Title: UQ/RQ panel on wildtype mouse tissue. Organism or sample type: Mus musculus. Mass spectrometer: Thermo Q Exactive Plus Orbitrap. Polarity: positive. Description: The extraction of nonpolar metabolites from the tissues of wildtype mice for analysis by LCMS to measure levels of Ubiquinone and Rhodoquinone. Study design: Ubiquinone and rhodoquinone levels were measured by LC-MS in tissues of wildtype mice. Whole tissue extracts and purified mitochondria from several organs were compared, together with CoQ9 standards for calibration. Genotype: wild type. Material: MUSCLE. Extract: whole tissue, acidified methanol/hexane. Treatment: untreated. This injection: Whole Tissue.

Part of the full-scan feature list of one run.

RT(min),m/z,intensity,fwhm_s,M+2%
6.95,802.614,3.0e4,11,-
6.95,964.715,2.9e4,30,-
6.95,950.689,2.9e4,12,-
6.95,655.489,2.8e4,54,-
6.95,707.476,2.7e4,32,-
6.95,796.644,2.7e4,20,-
6.95,969.712,2.7e4,10,-
6.95,974.751,2.6e4,25,-
6.95,661.444,2.6e4,36,-
6.95,873.735,2.5e4,14,-
6.95,761.586,2.5e4,12,-
6.95,860.710,2.4e4,9,-
6.95,758.465,2.3e4,4,-
6.95,812.622,2.3e4,7,-
6.95,971.730,2.2e4,9,-
6.95,823.758,2.1e4,8,-
6.95,977.715,2.1e4,6,-
6.96,967.684,3.3e4,10,-
6.96,954.714,3.1e4,4,-
6.96,648.467,2.6e4,12,-
6.96,966.732,2.2e4,6,-
6.97,784.612,2.5e4,11,-
6.97,971.747,2.4e4,23,-
6.97,878.752,2.1e4,20,-
6.97,719.493,2.1e4,4,-
6.99,793.556,3.1e4,12,-
6.99,825.574,2.4e4,9,-
7.00,905.652,4.8e4,5,-
7.00,928.709,4.5e4,21,-
7.00,952.697,3.8e4,15,-
7.00,903.665,3.4e4,8,-
7.00,879.602,3.0e4,6,-
7.00,902.668,2.9e4,14,-
7.00,774.570,2.9e4,27,-
7.00,789.599,2.6e4,18,-
7.00,821.597,2.6e4,7,-
7.00,815.638,2.5e4,9,-
7.00,962.727,2.2e4,8,-
7.00,830.634,2.1e4,7,-
7.01,973.758,3.1e4,9,-
7.01,727.469,2.1e4,15,-
7.02,877.752,2.9e4,22,-
7.03,797.564,2.6e4,6,-
7.03,957.722,2.1e4,6,-
7.03,602.611,2.0e4,10,-
7.04,788.606,2.9e4,10,-
7.05,974.764,2.2e4,4,-
7.06,675.505,3.6e4,44,-
7.06,671.463,3.3e4,5,-
7.06,815.652,2.4e4,6,-
7.08,948.752,4.2e4,12,-
7.08,952.686,3.5e4,4,-
7.08,854.723,2.9e4,3,-
7.08,659.514,2.5e4,6,-
7.08,640.584,2.3e4,25,-
7.08,900.672,2.1e4,7,-
7.09,655.391,2.6e4,4,-
7.09,977.710,2.2e4,5,-
7.11,901.673,3.9e4,14,-
7.11,683.448,2.7e4,13,-
7.11,798.666,2.2e4,5,-
7.12,709.503,5.2e4,44,-
7.12,880.749,4.2e4,11,-
7.12,802.606,3.8e4,33,-
7.12,954.726,3.3e4,17,-
7.12,959.718,3.2e4,8,-
7.12,825.575,2.8e4,9,-
7.12,846.623,2.6e4,17,-
7.12,635.438,2.6e4,11,-
7.12,723.487,2.4e4,6,-
7.12,844.722,2.3e4,10,-
7.12,733.554,2.2e4,16,-
7.12,979.704,2.1e4,27,-
7.13,758.461,2.3e4,11,-
7.14,839.661,4.9e4,39,-
7.14,888.791,4.7e4,7,-
7.14,811.579,4.1e4,18,-
7.14,757.596,3.0e4,10,-
7.14,889.809,2.8e4,4,-
7.14,864.617,2.6e4,13,-
7.14,691.497,2.5e4,5,-
7.14,689.489,2.1e4,9,-
7.14,798.678,2.1e4,6,-
7.15,859.693,4.5e4,29,-
7.15,961.733,3.0e4,6,-
7.15,797.550,2.6e4,4,-
7.15,627.388,2.0e4,10,-
7.16,837.590,3.7e4,7,-
7.16,693.469,3.1e4,11,-
7.16,796.665,2.3e4,4,-
7.17,899.696,5.7e4,15,-
7.17,631.623,5.3e4,26,-
7.17,929.683,5.2e4,37,-
7.17,928.712,4.8e4,10,-
7.17,879.616,4.8e4,9,-
7.17,605.413,4.5e4,19,-
7.17,872.765,4.2e4,12,-
7.17,814.646,4.0e4,6,-
7.17,903.650,3.9e4,9,-
7.17,655.383,3.8e4,63,-
